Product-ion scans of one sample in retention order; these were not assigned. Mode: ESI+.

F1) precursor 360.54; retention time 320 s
strong (>30%): 360.54 360.57
medium (5-30%): 86.18 144.21 176.27 325.45
weak (<5%): 116.19 157.29 173.54 342.51

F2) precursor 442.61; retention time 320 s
strong (>30%): 361.49 379.51 389.51 407.54 407.57 425.57 442.61
medium (5-30%): 343.46 347.46 393.51

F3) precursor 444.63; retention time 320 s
strong (>30%): 89.15 103.14 133.22 429.66
medium (5-30%): 87.13 177.29 365.48 393.51 411.54 411.57

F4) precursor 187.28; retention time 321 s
strong (>30%): 81.15 95.18 123.20
medium (5-30%): 67.12 79.13 105.17 141.23 151.23 169.25 187.28

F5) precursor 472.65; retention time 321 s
strong (>30%): 173.54 373.50 391.53 405.52 419.55 419.59 437.54 437.58 455.61 472.68

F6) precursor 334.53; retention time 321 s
strong (>30%): 334.53
medium (5-30%): 316.50 334.50 334.57
weak (<5%): 124.23 293.44 303.43 317.46 317.51 334.46

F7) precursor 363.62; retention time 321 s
strong (>30%): 363.59 363.62
medium (5-30%): 319.52 363.52 363.55
weak (<5%): 105.17 118.17 119.20 173.54 345.49

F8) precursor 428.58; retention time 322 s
strong (>30%): 347.46 365.48 375.48 375.52 393.51 393.54 411.54 411.57 428.58
medium (5-30%): 201.27

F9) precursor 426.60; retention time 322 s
strong (>30%): 345.48 373.50 391.49 391.53 409.52 409.56 426.56 426.60 426.64 426.67

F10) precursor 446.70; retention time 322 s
strong (>30%): 89.15 103.14 133.22 429.66
medium (5-30%): 87.13 147.21 177.29 411.54 446.66 446.70

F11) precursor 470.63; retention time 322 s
strong (>30%): 389.51 407.54 417.53 417.57 435.56 435.60 453.59 453.63 470.63 470.67

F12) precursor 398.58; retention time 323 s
strong (>30%): 335.44 345.48 363.47 363.50 380.51 381.50 381.53 398.54 398.57 398.61

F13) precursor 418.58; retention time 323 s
strong (>30%): 132.23 365.49 383.51 418.57 418.60 418.64 418.67
medium (5-30%): 305.40 337.46 351.46

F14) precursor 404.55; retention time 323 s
strong (>30%): 369.48 404.58 404.61 404.64
medium (5-30%): 215.35 323.43 341.46 351.46 351.49 387.54

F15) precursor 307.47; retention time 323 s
strong (>30%): 289.44 307.47
medium (5-30%): 229.36 247.39 275.41 307.43 307.51
weak (<5%): 261.42 275.38 290.43

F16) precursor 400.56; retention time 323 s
strong (>30%): 303.42 321.41 321.45 339.44 349.44 349.47 367.47 367.50 385.49 385.53

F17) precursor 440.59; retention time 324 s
strong (>30%): 359.47 377.50 387.53 405.52 405.56 423.55 423.59 440.59 440.63 440.66

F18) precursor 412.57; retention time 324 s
strong (>30%): 331.45 349.47 359.47 377.50 377.53 394.54 395.53 412.57 412.61 412.64

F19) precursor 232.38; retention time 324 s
strong (>30%): 69.14 114.20 146.26
medium (5-30%): 87.13 96.18 129.22 200.33 214.36 232.38 232.40

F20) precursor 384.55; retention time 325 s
strong (>30%): 273.42 305.40 323.43 324.34 333.46 351.46 351.49 369.41 369.48 369.52

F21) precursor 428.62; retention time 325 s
strong (>30%): 347.46 365.49 375.48 375.52 393.51 393.54 411.54 411.57 428.58 428.61

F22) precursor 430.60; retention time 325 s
strong (>30%): 349.47 367.50 377.50 395.53 413.55 430.65
medium (5-30%): 289.39 335.44 363.47 430.62

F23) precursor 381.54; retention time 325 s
strong (>30%): 381.54 381.58
medium (5-30%): 173.54 304.42 349.49 350.47 363.51 364.50 365.49 381.62

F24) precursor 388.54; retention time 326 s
strong (>30%): 353.47 371.41 388.56 388.60 388.63
medium (5-30%): 293.39 307.42 325.45 335.44 371.50

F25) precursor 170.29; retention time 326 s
strong (>30%): 55.11 79.13 83.17 97.20 107.19 124.24 125.22 170.29
medium (5-30%): 135.21 142.26

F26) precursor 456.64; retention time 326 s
strong (>30%): 343.46 375.52 403.54 421.53 421.57 439.56 439.60 456.64 456.68
medium (5-30%): 361.49

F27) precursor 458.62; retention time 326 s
strong (>30%): 363.47 377.50 395.53 405.52 405.56 423.55 423.58 441.58 441.61 458.65

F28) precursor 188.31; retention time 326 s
strong (>30%): 55.11 97.20 107.19 125.22 170.29
medium (5-30%): 83.17 124.24 135.21 142.26 153.24

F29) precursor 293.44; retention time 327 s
strong (>30%): 124.20 293.44
medium (5-30%): 122.18 248.37 261.38 262.37 275.41 276.40 293.40 293.48

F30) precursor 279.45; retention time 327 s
strong (>30%): 72.15
medium (5-30%): 219.27 247.39 279.37 279.41 279.45
weak (<5%): 173.54 248.37 266.37 279.49

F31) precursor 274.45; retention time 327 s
strong (>30%): 70.13 199.29 241.35 259.37
medium (5-30%): 95.14 111.19 162.29 181.27 217.31 227.32

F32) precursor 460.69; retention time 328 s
strong (>30%): 103.14
medium (5-30%): 87.13 89.15 133.22 147.21 407.54 425.57 443.65 460.66 460.69

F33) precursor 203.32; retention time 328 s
strong (>30%): 203.32
medium (5-30%): 121.16 146.23 175.30 188.28
weak (<5%): 55.11 160.26 203.28 203.34 203.36

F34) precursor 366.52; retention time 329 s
strong (>30%): 290.39 308.42 317.43 333.46 335.46 335.49 349.49 350.47 350.51 351.49

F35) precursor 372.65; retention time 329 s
strong (>30%): 89.15 117.17 372.65
medium (5-30%): 114.20 133.22 161.24 242.42 259.46 355.55 372.59

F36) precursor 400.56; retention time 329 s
strong (>30%): 170.25 319.43 337.46 347.46 365.49 365.52 383.51 400.61
medium (5-30%): 305.40 400.56

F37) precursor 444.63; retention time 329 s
strong (>30%): 331.45 363.47 363.50 391.53 409.52 409.56 427.58 444.62 444.65 444.68

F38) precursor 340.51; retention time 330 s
strong (>30%): 88.13 203.31 340.51
medium (5-30%): 95.18 103.14 175.29 202.32 208.33 280.43 340.55

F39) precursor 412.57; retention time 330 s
strong (>30%): 317.42 331.45 349.47 359.47 377.50 377.53 395.53 412.57 412.61 412.64

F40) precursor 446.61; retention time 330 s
strong (>30%): 351.46 365.49 379.48 383.51 393.51 393.54 411.54 411.57 446.63 446.66

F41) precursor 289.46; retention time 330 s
strong (>30%): 84.13 86.18 146.26
medium (5-30%): 69.14 144.21 212.34 272.42 289.46
weak (<5%): 116.19 184.32

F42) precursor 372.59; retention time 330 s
strong (>30%): 117.17
medium (5-30%): 89.15 133.22 161.24 177.29 242.41 337.46 355.55 372.59 372.65

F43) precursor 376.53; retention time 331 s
strong (>30%): 376.55 376.59 376.62
medium (5-30%): 173.55 281.38 295.41 341.46 345.49 359.52 376.51

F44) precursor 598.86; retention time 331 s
strong (>30%): 170.25
medium (5-30%): 111.15 128.20 146.26 171.25 173.54 173.55 184.28 202.31 245.43

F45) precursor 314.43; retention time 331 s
strong (>30%): 279.40 314.49 314.51 314.52
medium (5-30%): 149.21 282.38 296.41 297.43 314.47 314.54

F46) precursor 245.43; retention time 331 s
strong (>30%): 72.15 86.18 146.26
medium (5-30%): 55.11 245.37 245.43
weak (<5%): 153.21 173.54 185.35 245.40

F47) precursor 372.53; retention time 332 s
strong (>30%): 117.17
medium (5-30%): 89.15 133.22 161.24 177.29 337.46 340.42 355.55 372.59 372.65

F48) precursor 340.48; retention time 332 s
strong (>30%): 88.13 340.51 340.55
medium (5-30%): 175.29 202.32 203.31 280.43 322.48 323.43 340.48

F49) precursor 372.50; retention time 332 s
strong (>30%): 89.15 117.17 355.55
medium (5-30%): 133.22 161.24 177.29 337.46 355.49 372.59 372.65

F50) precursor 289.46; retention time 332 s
strong (>30%): 84.13 86.18 87.19 146.26 147.27
medium (5-30%): 85.13 144.21 213.34 273.39 273.42

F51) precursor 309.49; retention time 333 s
strong (>30%): 120.20 180.28
medium (5-30%): 84.13 86.18 121.18 186.28 196.29 292.41 309.45 309.49

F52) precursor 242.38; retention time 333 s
strong (>30%): 122.22 150.24 210.32 224.35 242.38
medium (5-30%): 164.27 182.26 192.29 242.39 242.42

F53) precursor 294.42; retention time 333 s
strong (>30%): 294.42 294.46 294.50
medium (5-30%): 150.24 234.34 258.37 262.37 276.40 276.43 294.53

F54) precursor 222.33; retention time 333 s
strong (>30%): 194.31 222.33 222.35 222.37
medium (5-30%): 134.19 176.28 190.31 204.34 207.32 222.41

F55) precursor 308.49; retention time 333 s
strong (>30%): 120.20 180.28 308.45 308.49 308.53
medium (5-30%): 84.13 216.32 244.34 276.40 290.43

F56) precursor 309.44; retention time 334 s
strong (>30%): 120.20 180.28
medium (5-30%): 84.13 86.18 121.18 186.28 196.29 292.41 309.45 309.49

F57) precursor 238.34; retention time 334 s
strong (>30%): 178.26 220.31 238.34 238.38 238.42
medium (5-30%): 59.11 124.20 206.29 220.35 238.45

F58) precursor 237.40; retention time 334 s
strong (>30%): 59.11 103.18
medium (5-30%): 149.24 173.54 176.32 177.27 237.35 237.36 237.39 237.40

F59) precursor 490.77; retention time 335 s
strong (>30%): 87.13 89.15 103.14 133.22 473.73
medium (5-30%): 177.29 455.61 474.73 490.70 490.77

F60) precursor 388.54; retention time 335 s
strong (>30%): 86.18 176.27 185.35 353.47 388.60
medium (5-30%): 144.21 307.42 325.45 335.45 388.63

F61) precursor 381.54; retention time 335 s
strong (>30%): 364.50 381.54 381.58
medium (5-30%): 215.32 347.46 349.49 350.47 363.51 365.49 381.62

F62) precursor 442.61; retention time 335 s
strong (>30%): 347.46 361.49 379.51 389.51 389.55 407.54 407.57 425.57 442.61
medium (5-30%): 408.54

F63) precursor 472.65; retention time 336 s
strong (>30%): 359.47 373.50 377.50 391.53 405.52 419.55 437.58 437.61 455.61 472.68

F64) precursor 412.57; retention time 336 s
strong (>30%): 317.42 331.45 349.48 359.47 377.50 377.53 394.54 395.53 412.57 412.61

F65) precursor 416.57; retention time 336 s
strong (>30%): 215.35 305.40 319.43 323.43 337.46 351.46 355.49 365.49 383.51 401.54

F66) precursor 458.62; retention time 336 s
strong (>30%): 347.46 379.51 393.51 407.54 425.57 443.59
medium (5-30%): 365.48 407.57 411.54 425.53

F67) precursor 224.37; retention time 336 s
strong (>30%): 168.25 224.37
medium (5-30%): 86.12 126.19
weak (<5%): 57.13 58.12 83.14 84.13 85.14 109.15

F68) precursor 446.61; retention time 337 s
strong (>30%): 224.37 333.43 351.45 365.48 393.51 411.54 411.57 429.56 446.63 446.66

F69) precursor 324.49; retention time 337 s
strong (>30%): 324.49
medium (5-30%): 292.43 324.54
weak (<5%): 247.34 250.38 274.40 292.41 306.44 306.51 324.57

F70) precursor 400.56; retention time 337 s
strong (>30%): 89.15 103.18 133.22 321.45 335.44 349.47 367.47 367.50 385.53 385.63

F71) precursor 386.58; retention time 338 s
strong (>30%): 103.14 117.17
medium (5-30%): 161.24 323.43 333.46 351.46 351.49 369.48 369.52 386.58

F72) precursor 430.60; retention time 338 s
strong (>30%): 317.42 335.44 349.47 363.47 367.50 377.50 395.53 413.55 430.65
medium (5-30%): 395.56

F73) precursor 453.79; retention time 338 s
strong (>30%): 435.76 453.79
medium (5-30%): 114.20 209.37 228.39 322.57 436.77
weak (<5%): 226.42 323.57 340.60

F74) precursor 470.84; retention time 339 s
strong (>30%): 435.76 453.79
medium (5-30%): 209.37 322.57 436.77 454.80
weak (<5%): 114.20 226.42 228.39 323.57

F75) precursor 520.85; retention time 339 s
strong (>30%): 89.15 133.22 503.81
medium (5-30%): 87.13 134.22 177.29 221.36 504.81 520.85
weak (<5%): 131.20

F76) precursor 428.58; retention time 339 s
strong (>30%): 101.16 347.46 365.48 375.48 375.52 393.51 393.54 411.54 411.57 428.58

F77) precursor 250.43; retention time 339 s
strong (>30%): 250.43
medium (5-30%): 163.30 204.30 250.36 250.39
weak (<5%): 176.32 190.31 190.35 218.33 218.37

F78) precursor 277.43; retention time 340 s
strong (>30%): 120.20 130.21
medium (5-30%): 70.13 277.39 277.43 277.47
weak (<5%): 217.31 227.34 245.33 260.39

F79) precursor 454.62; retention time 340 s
strong (>30%): 436.77 454.80
medium (5-30%): 114.20 209.37 210.38 322.57 323.57
weak (<5%): 228.39 229.39 341.60

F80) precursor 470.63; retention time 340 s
strong (>30%): 435.76 453.79
medium (5-30%): 209.37 322.57 435.56 435.60
weak (<5%): 114.20 417.57 453.59 470.67

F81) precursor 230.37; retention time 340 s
strong (>30%): 155.22
medium (5-30%): 109.17 149.24 177.27 188.23 195.29 213.32 230.29 230.38 230.42

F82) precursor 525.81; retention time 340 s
strong (>30%): 525.81
medium (5-30%): 445.59 473.61 491.61 491.64 491.68 508.69 509.67 525.73 525.77

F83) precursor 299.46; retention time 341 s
strong (>30%): 299.46
medium (5-30%): 81.15 93.16 95.18 107.19 123.24 143.16 164.23 173.30 196.29

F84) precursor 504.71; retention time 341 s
strong (>30%): 103.14 138.19 144.21 176.27 186.26 301.44 329.46 504.76
medium (5-30%): 116.19 168.23

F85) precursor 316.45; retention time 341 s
strong (>30%): 316.50
medium (5-30%): 193.28 253.36 263.39 281.38 281.42 299.41 316.47 316.48 316.54

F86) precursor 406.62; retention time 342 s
strong (>30%): 406.62
medium (5-30%): 362.59 375.53 389.55 406.55 406.59 406.66
weak (<5%): 363.60 375.49 389.52

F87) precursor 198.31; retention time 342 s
strong (>30%): 124.20 138.23 166.25 198.31
medium (5-30%): 93.16 95.18 110.21 120.20 121.18 180.28

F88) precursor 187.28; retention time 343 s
strong (>30%): 81.15 109.17 127.20 137.20 141.23
medium (5-30%): 79.13 85.15 93.16 99.18 169.25

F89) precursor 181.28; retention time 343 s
strong (>30%): 121.20 122.20 149.22 181.27 181.28
medium (5-30%): 93.16 121.18 121.22 135.21 181.35

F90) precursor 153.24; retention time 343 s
strong (>30%): 79.13 93.16 95.14 107.19 111.19 135.21 153.24
medium (5-30%): 91.14 125.18 153.21

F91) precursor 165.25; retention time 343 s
strong (>30%): 95.18 119.20 123.20 147.23 165.25
medium (5-30%): 67.12 91.14 105.17 121.22 165.31

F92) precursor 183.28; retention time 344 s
strong (>30%): 95.18 123.20 165.25 183.28
medium (5-30%): 67.12 109.17 114.08 119.20 141.23 147.23

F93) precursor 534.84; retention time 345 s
strong (>30%): 89.15 103.14 133.22 517.80
medium (5-30%): 87.13 173.54 177.29 518.80 534.73 534.84

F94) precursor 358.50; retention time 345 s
strong (>30%): 201.29 205.29 247.34 265.37 279.40 297.43 307.42 311.42 325.45 343.48

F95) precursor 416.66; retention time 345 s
strong (>30%): 89.15 117.17
medium (5-30%): 133.22 161.24 177.29 381.50 381.53 399.62 416.62 416.66

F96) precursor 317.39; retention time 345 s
strong (>30%): 140.16 172.21 200.24 257.31
medium (5-30%): 112.13 228.26 285.34 317.39 317.46
weak (<5%): 225.26

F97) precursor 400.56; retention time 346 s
strong (>30%): 305.40 319.43 337.46 347.46 347.49 351.46 365.49 365.52 383.51 400.61

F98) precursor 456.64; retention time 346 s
strong (>30%): 343.46 361.49 375.52 389.51 393.54 403.54 421.53 421.57 439.60 456.64

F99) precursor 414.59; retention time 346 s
strong (>30%): 85.11 203.24 319.43 333.46 351.49 361.49 379.48 379.52 397.54 414.64

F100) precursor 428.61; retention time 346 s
strong (>30%): 99.14 101.16 347.46 347.49 365.49 375.52 393.51 393.54 411.54 411.57

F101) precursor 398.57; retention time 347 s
strong (>30%): 317.45 345.48 363.47 363.50 381.50 381.53 398.54 398.57 398.61 398.65

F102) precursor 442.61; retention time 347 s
strong (>30%): 363.50 377.50 391.53 409.52 409.55 427.58
medium (5-30%): 331.45 349.47 381.53 395.53

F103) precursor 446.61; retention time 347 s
strong (>30%): 351.46 365.48 393.51 393.54 411.54 411.57 429.56 446.63 446.66 446.70

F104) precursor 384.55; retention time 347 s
strong (>30%): 103.14 289.39 303.42 321.45 331.45 349.47 366.48 367.50 384.55 384.60

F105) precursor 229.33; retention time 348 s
strong (>30%): 137.20 151.23 169.25
medium (5-30%): 55.07 79.13 105.17 109.17 123.20 179.25 197.28

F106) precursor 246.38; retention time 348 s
strong (>30%): 151.23 169.25 197.28
medium (5-30%): 79.13 123.20 137.20 179.25 215.30 246.39 246.43

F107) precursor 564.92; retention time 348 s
strong (>30%): 89.15 133.22 547.87
medium (5-30%): 87.13 134.22 177.29 221.36 548.88 564.92
weak (<5%): 173.54

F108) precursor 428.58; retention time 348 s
strong (>30%): 99.14 101.16 347.46 365.48 375.52 393.51 393.54 411.54 411.57
medium (5-30%): 375.48

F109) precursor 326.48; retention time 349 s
strong (>30%): 326.48 326.56
medium (5-30%): 95.18 175.28 203.31 248.37 280.43 309.44 326.45 326.52

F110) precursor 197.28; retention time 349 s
strong (>30%): 55.07 79.13 109.17 123.20 137.20 151.23 169.25
medium (5-30%): 105.17 107.16 179.25

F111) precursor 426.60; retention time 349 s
strong (>30%): 99.14 101.16 129.22 347.49 365.48 375.52 393.51 393.54 411.54 411.57

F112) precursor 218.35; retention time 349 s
strong (>30%): 97.16 155.26 201.15
medium (5-30%): 95.18 113.21 115.19 173.24 201.31 218.33 218.41

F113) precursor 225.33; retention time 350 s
strong (>30%): 165.25
medium (5-30%): 107.16 109.17 119.20 147.23 153.21 179.28 207.31 225.34 225.42

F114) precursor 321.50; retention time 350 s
strong (>30%): 289.44 321.50 321.54
medium (5-30%): 229.36 261.38 261.42 262.37 289.40 304.42 321.46

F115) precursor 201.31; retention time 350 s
strong (>30%): 95.18 97.16 113.21 115.19 155.26 201.15 201.33
medium (5-30%): 123.20 173.12 201.34

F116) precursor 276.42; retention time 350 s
strong (>30%): 167.24 209.29 223.32 276.43 276.47
medium (5-30%): 149.21 163.24 181.27 241.35 276.40

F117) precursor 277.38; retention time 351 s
strong (>30%): 157.23 217.31 232.36 277.39 277.43
medium (5-30%): 175.26 224.32 259.36 259.40 277.47

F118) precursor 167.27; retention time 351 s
strong (>30%): 95.14 109.17
medium (5-30%): 71.12 85.04 99.14 107.19 167.27 167.32
weak (<5%): 81.15 149.24

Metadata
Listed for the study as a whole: Synechococcus, environmental samples
Acquired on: Orbitrap ID-X
Preparation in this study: Solid-phase extraction (PPL) of marine DOM and algal extracts; LC-MS/MS on Orbitrap ID-X, positive mode, data-dependent MS2.
Run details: method: Orbitrap ID-X, positive mode, MS2; extract: PPL solid-phase extraction
Study: DOM Interlab-LCMS 2021 - lab13
Accession: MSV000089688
